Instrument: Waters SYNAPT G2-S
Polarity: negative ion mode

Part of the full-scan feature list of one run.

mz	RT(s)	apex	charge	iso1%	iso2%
718.539	676	3.8e2	-	-	-
793.498	677	3.0e3	-	-	-
589.297	677	1.1e3	1	48	-
812.432	677	1.0e3	-	-	-
333.247	677	9.5e2	-	-	-
823.531	677	8.3e2	-	-	-
860.411	677	8.3e2	-	-	-
838.450	677	6.1e2	-	-	-
758.471	677	5.8e2	-	-	-
906.537	677	5.1e2	-	-	-
889.460	677	5.0e2	-	-	-
827.472	677	4.9e2	-	-	-
677.431	678	1.2e3	-	-	-
872.544	678	1.1e3	-	-	-
856.606	678	8.7e2	-	-	-
870.513	678	6.1e2	-	-	-
1173.845	678	5.1e2	-	-	-
767.484	679	7.5e2	-	-	-
834.529	679	6.6e2	-	-	-
745.410	679	4.6e2	-	-	-
884.561	679	4.3e2	-	-	-
1172.842	679	4.0e2	-	-	-
848.456	680	4.7e2	-	-	-
840.570	680	4.2e2	-	-	-
474.385	680	4.1e2	-	-	-
698.556	680	3.8e2	-	-	-
824.466	681	5.0e2	-	-	-
869.526	683	1.5e3	-	-	-
578.344	683	1.1e3	-	-	-
297.243	683	1.1e3	-	-	-
869.477	683	1.1e3	1	49	-
847.552	683	1.0e3	-	-	-
798.526	683	6.7e2	-	-	-
844.487	683	5.3e2	-	-	-
773.521	683	5.1e2	-	-	-
474.208	683	5.0e2	-	-	-
606.376	683	4.9e2	-	-	-
838.554	683	4.8e2	-	-	-
874.504	683	4.2e2	-	-	-
575.454	683	4.2e2	-	-	-
823.540	683	3.8e2	-	-	-
631.302	684	3.6e3	-	-	-
771.513	684	3.2e3	-	-	-
564.238	684	2.4e3	-	-	-
906.595	684	1.9e3	-	-	-
804.513	684	1.8e3	-	-	-
566.345	684	1.6e3	-	-	-
860.414	684	1.4e3	1	55	-
819.569	684	1.4e3	-	-	-
744.406	684	1.2e3	-	-	-
920.523	684	7.4e2	-	-	-
890.572	684	6.5e2	-	-	-
870.581	684	6.3e2	-	-	-
636.347	684	4.7e2	-	-	-
956.611	684	4.5e2	-	-	-
768.479	684	3.6e2	-	-	-
878.566	685	2.0e3	-	-	-
564.328	685	1.1e3	-	-	-
868.567	685	7.0e2	-	-	-
806.519	685	6.1e2	-	-	-
862.511	685	6.0e2	-	-	-
752.559	685	5.3e2	-	-	-
674.364	685	4.7e2	-	-	-
893.530	685	4.3e2	-	-	-
877.490	685	3.8e2	-	-	-
358.241	686	1.3e3	-	-	-
931.590	686	6.5e2	-	-	-
814.527	686	4.9e2	-	-	-
321.225	688	6.0e2	-	-	-
911.581	688	4.3e2	-	-	-
879.589	689	1.2e3	-	-	-
864.471	689	6.2e2	-	-	-
474.334	689	5.5e2	-	-	-
844.502	689	5.5e2	-	-	-
662.400	689	4.0e2	-	-	-
800.549	689	4.0e2	-	-	-
758.477	690	5.4e2	-	-	-
836.418	690	4.3e2	-	-	-
830.521	690	3.9e2	-	-	-
848.540	691	3.2e3	1	44	-
900.582	691	3.2e3	1	21	-
780.551	691	3.1e3	1	49	-
818.566	691	2.9e3	1	25	21
834.525	691	2.5e3	1	56	-
770.502	691	2.2e3	-	-	-
490.329	691	2.1e3	-	-	-
559.349	691	1.9e3	1	48	-
524.278	691	1.6e3	1	46	-
698.510	691	1.3e3	1	50	-
873.568	691	1.2e3	-	-	-
875.575	691	1.2e3	-	-	-
870.531	691	1.0e3	1	63	-
494.323	691	9.5e2	-	-	-
869.576	691	9.3e2	1	66	-
702.396	691	9.1e2	-	-	-
805.515	691	9.1e2	-	-	-
421.271	691	8.9e2	-	-	-
690.599	691	8.8e2	-	-	-
869.517	691	8.7e2	-	-	-
791.473	691	7.8e2	-	-	-
